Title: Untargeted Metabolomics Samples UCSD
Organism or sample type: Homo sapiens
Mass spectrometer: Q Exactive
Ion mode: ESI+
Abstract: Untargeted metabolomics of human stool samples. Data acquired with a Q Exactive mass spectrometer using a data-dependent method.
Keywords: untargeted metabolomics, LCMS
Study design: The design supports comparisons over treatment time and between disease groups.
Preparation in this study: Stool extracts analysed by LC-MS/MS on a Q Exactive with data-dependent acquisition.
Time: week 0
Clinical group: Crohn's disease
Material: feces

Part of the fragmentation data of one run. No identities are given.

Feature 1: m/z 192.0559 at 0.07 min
DOMINANT: 169.0397,151.0292 | INTERMEDIATE: 171.0378,167.0239,153.0274,149.0135 | MINOR: 192.0556,179.0354,170.9732,152.0326,128.0195,123.9646,107.9599,105.9630,87.0917,87.0440

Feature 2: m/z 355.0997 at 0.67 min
DOMINANT: 355.0996 | INTERMEDIATE: 215.1395,193.0478,192.0397,180.0887,136.0759,84.0809,70.0654 | MINOR: 315.9765,224.1700,221.1286,137.9796,90.9767,86.0965,67.9410,66.9938

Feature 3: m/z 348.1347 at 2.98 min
DOMINANT: 348.1353 | MINOR: 334.7172,330.1253,329.3377,279.9911,256.1930,246.8835,217.0405,211.2146,133.0861,124.0769,115.0755,92.0357,91.8910,73.0285,72.9118,67.0667,58.0417,53.9912,50.0480

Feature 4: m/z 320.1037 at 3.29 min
DOMINANT: 320.1038 | INTERMEDIATE: 166.0862,148.0760,125.0601,113.0596,99.0803,97.0648,91.8898,84.0808 | MINOR: 276.1954,106.0599,68.0629

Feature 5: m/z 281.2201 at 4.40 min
DOMINANT: 281.2200 | INTERMEDIATE: 225.1020,216.9504,168.1745,154.1591 | MINOR: 239.1169,238.1102,234.9605,211.1808,197.1653,183.1502,123.0805,117.0865,109.1013,107.0856,95.0856,93.0700,91.8902,87.0442,84.9598,83.0854,63.9787

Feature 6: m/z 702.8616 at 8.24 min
DOMINANT: 226.9514,158.9641,90.9766 | INTERMEDIATE: 362.9264 | MINOR: 227.9546,91.8912

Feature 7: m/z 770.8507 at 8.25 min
DOMINANT: 226.9514,158.9640,90.9766 | INTERMEDIATE: 362.9259 | MINOR: 430.9128,227.9548

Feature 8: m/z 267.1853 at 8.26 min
DOMINANT: 90.9766 | INTERMEDIATE: 267.1853,183.0919,158.9641 | MINOR: 226.2531,211.1236,200.8630,166.0652,83.0858,69.0703

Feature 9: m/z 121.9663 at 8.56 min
DOMINANT: 79.0180 | INTERMEDIATE: 121.9663,88.0231,70.0128,56.9652 | MINOR: 103.9556,62.9294,61.0077

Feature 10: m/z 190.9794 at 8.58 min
DOMINANT: 128.0194 | INTERMEDIATE: 149.9529,123.9646,121.9663,110.0088,105.9630 | MINOR: 167.9634,166.9877,166.9813,151.9498,151.0353,148.9771,146.0966,146.0300,144.9821,140.0301,107.9599,103.9556,100.0242,86.9927,82.0139,68.9825
